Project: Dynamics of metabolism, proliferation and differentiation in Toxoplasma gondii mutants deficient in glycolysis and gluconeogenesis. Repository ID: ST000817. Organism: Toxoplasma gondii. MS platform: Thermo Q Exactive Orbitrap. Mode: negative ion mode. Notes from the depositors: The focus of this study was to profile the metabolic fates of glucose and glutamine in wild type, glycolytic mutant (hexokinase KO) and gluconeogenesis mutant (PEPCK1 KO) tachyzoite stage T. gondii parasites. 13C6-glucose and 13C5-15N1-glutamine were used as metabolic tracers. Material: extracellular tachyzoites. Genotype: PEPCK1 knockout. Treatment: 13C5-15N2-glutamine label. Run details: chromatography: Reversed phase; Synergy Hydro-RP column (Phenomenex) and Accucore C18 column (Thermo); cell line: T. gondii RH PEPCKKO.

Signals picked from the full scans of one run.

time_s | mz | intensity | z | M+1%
65 | 269.986 | 5.7e5 | - | -
65 | 528.881 | 5.6e5 | - | -
65 | 208.844 | 5.0e5 | - | -
65 | 484.899 | 3.7e5 | - | -
65 | 152.071 | 1.7e7 | - | -
65 | 152.059 | 1.6e7 | - | -
65 | 256.059 | 4.0e6 | 1 | 9
65 | 137.039 | 3.3e6 | - | -
65 | 195.050 | 2.9e6 | 1 | 6
65 | 296.053 | 1.5e6 | - | -
65 | 270.798 | 1.1e6 | - | -
65 | 266.803 | 1.1e6 | - | -
65 | 152.882 | 9.5e5 | - | -
65 | 151.061 | 8.7e5 | - | -
65 | 151.055 | 8.4e5 | - | -
65 | 475.190 | 6.5e5 | 1 | 23
65 | 233.997 | 5.8e5 | - | -
65 | 555.130 | 5.4e5 | 1 | 24
65 | 308.098 | 5.2e5 | - | -
65 | 194.998 | 5.0e5 | - | -
65 | 486.897 | 4.8e5 | - | -
65 | 134.061 | 4.7e5 | - | -
65 | 107.065 | 3.8e5 | - | -
66 | 468.925 | 1.0e6 | - | -
66 | 199.968 | 4.6e5 | - | -
66 | 134.046 | 2.3e6 | - | -
66 | 471.176 | 1.5e6 | 1 | 12
66 | 613.089 | 4.5e5 | - | -
66 | 233.077 | 2.3e7 | 1 | 9
66 | 201.087 | 1.6e6 | 1 | 10
66 | 260.088 | 5.0e5 | - | -
66 | 147.042 | 4.8e5 | - | -
66 | 173.056 | 1.6e6 | 1 | 7
66 | 291.036 | 4.4e5 | - | -
67 | 239.043 | 8.9e5 | - | -
67 | 146.045 | 8.8e5 | - | -
67 | 269.054 | 8.6e5 | - | -
67 | 171.076 | 6.4e5 | - | -
67 | 261.072 | 1.2e7 | 1 | 11
67 | 203.066 | 6.9e6 | 1 | 8
67 | 302.066 | 5.4e6 | 1 | 9
67 | 243.098 | 1.2e6 | 1 | 9
67 | 215.103 | 6.5e5 | - | -
67 | 299.078 | 4.8e5 | - | -
67 | 290.099 | 4.0e5 | - | -
67 | 137.026 | 2.1e7 | - | -
67 | 247.093 | 1.2e7 | 1 | 10
67 | 133.013 | 4.6e6 | 1 | 9
67 | 274.104 | 1.8e6 | 1 | 12
67 | 229.082 | 1.1e6 | 1 | 15
67 | 119.016 | 1.1e6 | - | -
67 | 136.023 | 9.6e5 | - | -
67 | 304.115 | 8.6e5 | 1 | 12
67 | 258.109 | 5.5e5 | - | -
67 | 334.125 | 4.6e5 | - | -
67 | 310.081 | 4.1e5 | - | -
67 | 485.192 | 3.9e5 | 1 | 27
67 | 340.091 | 3.9e5 | - | -
67 | 163.023 | 3.8e5 | - | -
67 | 275.088 | 5.0e6 | 1 | 12
67 | 231.062 | 2.3e6 | 1 | 8
67 | 135.020 | 1.6e6 | - | -
67 | 287.041 | 4.1e5 | - | -
68 | 279.038 | 2.1e6 | 1 | 12
68 | 319.031 | 6.4e5 | - | -
68 | 185.092 | 4.5e5 | - | -
68 | 318.130 | 8.3e5 | 1 | 19
68 | 150.030 | 1.9e6 | - | -
68 | 218.085 | 9.8e5 | - | -
68 | 354.107 | 3.8e5 | - | -
69 | 199.804 | 1.7e6 | - | -
69 | 207.836 | 9.6e5 | - | -
69 | 205.839 | 8.9e5 | - | -
69 | 152.045 | 6.1e5 | - | -
69 | 195.032 | 5.4e5 | - | -
69 | 415.010 | 4.8e5 | - | -
69 | 201.801 | 4.1e5 | - | -
69 | 197.807 | 3.3e6 | - | -
69 | 133.013 | 2.0e6 | - | -
69 | 211.108 | 1.4e6 | 1 | 13
70 | 245.077 | 1.1e7 | 1 | 9
70 | 217.082 | 1.1e7 | - | -
70 | 195.810 | 2.7e6 | - | -
70 | 187.071 | 2.2e6 | - | -
70 | 147.029 | 1.2e6 | - | -
70 | 296.887 | 7.9e5 | - | -
70 | 294.890 | 7.6e5 | - | -
70 | 182.045 | 7.1e5 | - | -
70 | 455.181 | 5.6e5 | - | -
70 | 135.970 | 4.8e5 | - | -
70 | 212.886 | 4.2e5 | - | -
70 | 255.056 | 4.1e5 | - | -
70 | 235.045 | 4.2e5 | - | -
70 | 134.048 | 5.2e7 | - | -
70 | 192.007 | 3.9e6 | - | -
70 | 133.051 | 4.9e5 | - | -
70 | 185.993 | 4.1e5 | - | -
70 | 249.966 | 3.7e5 | - | -
71 | 133.044 | 2.5e6 | - | -
71 | 187.041 | 1.3e6 | - | -
71 | 231.098 | 6.6e6 | 1 | 10
71 | 154.927 | 1.2e6 | - | -
71 | 202.036 | 9.4e5 | - | -
71 | 128.034 | 5.0e6 | - | -
71 | 253.059 | 1.5e6 | 1 | 10
71 | 194.004 | 1.2e6 | - | -
71 | 170.025 | 9.7e5 | - | -
71 | 188.055 | 9.2e5 | - | -
71 | 288.120 | 5.5e5 | - | -
71 | 303.036 | 5.0e5 | - | -
71 | 269.105 | 4.8e5 | - | -
71 | 156.924 | 4.6e5 | - | -
71 | 259.995 | 4.3e5 | - | -
71 | 267.075 | 4.1e5 | - | -
72 | 189.039 | 6.4e5 | - | -
72 | 259.093 | 5.0e6 | 1 | 12
72 | 119.025 | 1.1e6 | - | -
72 | 357.050 | 7.6e5 | - | -
72 | 201.057 | 7.5e5 | - | -
73 | 119.025 | 1.6e6 | - | -
73 | 360.141 | 8.2e5 | 1 | 14
73 | 200.972 | 4.2e5 | - | -
74 | 137.026 | 4.5e6 | - | -
74 | 302.135 | 1.9e6 | 1 | 14
74 | 277.059 | 1.6e6 | 1 | 8
74 | 338.112 | 1.3e6 | 1 | 16
74 | 178.990 | 1.3e6 | - | -
74 | 330.130 | 1.0e6 | 1 | 14
74 | 371.157 | 7.1e5 | 1 | 19
74 | 358.162 | 4.9e5 | - | -
74 | 332.146 | 4.6e5 | - | -
74 | 129.018 | 4.4e5 | - | -
74 | 180.987 | 4.1e5 | - | -
74 | 374.156 | 3.8e5 | - | -
74 | 190.036 | 3.7e5 | - | -
74 | 387.152 | 3.7e5 | - | -
74 | 361.064 | 3.7e5 | - | -
74 | 218.103 | 2.4e7 | 1 | 10
74 | 121.031 | 2.3e7 | - | -
74 | 254.080 | 5.7e6 | 1 | 9
74 | 319.096 | 5.5e6 | 1 | 11
74 | 305.081 | 5.3e6 | 1 | 10
74 | 117.018 | 4.6e6 | 1 | 10
74 | 245.114 | 2.4e6 | 1 | 11
74 | 318.112 | 1.6e6 | 1 | 14
74 | 314.135 | 1.5e6 | 1 | 12
74 | 304.097 | 1.5e6 | 1 | 9
74 | 225.087 | 1.4e6 | 1 | 13
74 | 281.105 | 1.3e6 | - | -
74 | 344.146 | 1.1e6 | 1 | 14
74 | 401.167 | 1.0e6 | 1 | 17
74 | 120.028 | 1.0e6 | - | -
74 | 354.089 | 7.9e5 | 1 | 13
74 | 342.167 | 7.6e5 | 1 | 16
74 | 328.151 | 5.9e5 | - | -
74 | 382.138 | 5.6e5 | - | -
74 | 213.124 | 5.3e5 | - | -
74 | 316.151 | 5.3e5 | - | -
74 | 249.055 | 4.8e5 | - | -
74 | 276.061 | 4.7e5 | - | -
74 | 291.102 | 4.6e5 | - | -
74 | 281.091 | 4.5e5 | - | -
74 | 298.140 | 4.0e5 | - | -
74 | 431.178 | 3.9e5 | - | -
74 | 287.124 | 3.8e5 | - | -
74 | 277.086 | 3.8e5 | - | -
74 | 227.139 | 9.3e5 | 1 | 13
74 | 346.162 | 6.6e5 | 1 | 18
74 | 456.202 | 4.8e5 | - | -
74 | 259.129 | 3.6e5 | - | -
75 | 130.086 | 4.3e5 | - | -
75 | 357.089 | 4.3e5 | - | -
75 | 229.119 | 6.5e5 | - | -
76 | 137.026 | 3.3e6 | - | -
77 | 168.835 | 1.0e6 | - | -
77 | 145.049 | 4.5e5 | - | -
78 | 335.068 | 5.8e5 | - | -
79 | 161.841 | 4.2e5 | - | -
80 | 160.841 | 2.0e7 | - | -
80 | 162.838 | 1.8e7 | 1 | 2
80 | 170.832 | 1.6e6 | - | -
80 | 158.846 | 1.1e6 | - | -
80 | 166.832 | 6.5e5 | - | -
81 | 357.040 | 5.9e5 | - | -
83 | 154.917 | 7.2e5 | - | -
84 | 201.801 | 4.1e5 | - | -
85 | 197.807 | 4.0e6 | 1 | 2
85 | 195.810 | 3.3e6 | 1 | 2
85 | 257.819 | 5.5e5 | - | -
85 | 255.822 | 5.1e5 | - | -
85 | 205.839 | 5.1e5 | - | -
85 | 207.836 | 5.0e5 | - | -
107 | 127.039 | 4.2e5 | - | -
107 | 164.946 | 3.7e5 | - | -
108 | 225.087 | 4.5e5 | 1 | 11
109 | 172.829 | 8.9e5 | - | -
109 | 134.048 | 4.5e5 | - | -
109 | 126.880 | 4.0e5 | - | -
110 | 218.103 | 1.1e6 | 1 | 10
119 | 127.039 | 3.6e5 | 1 | 9
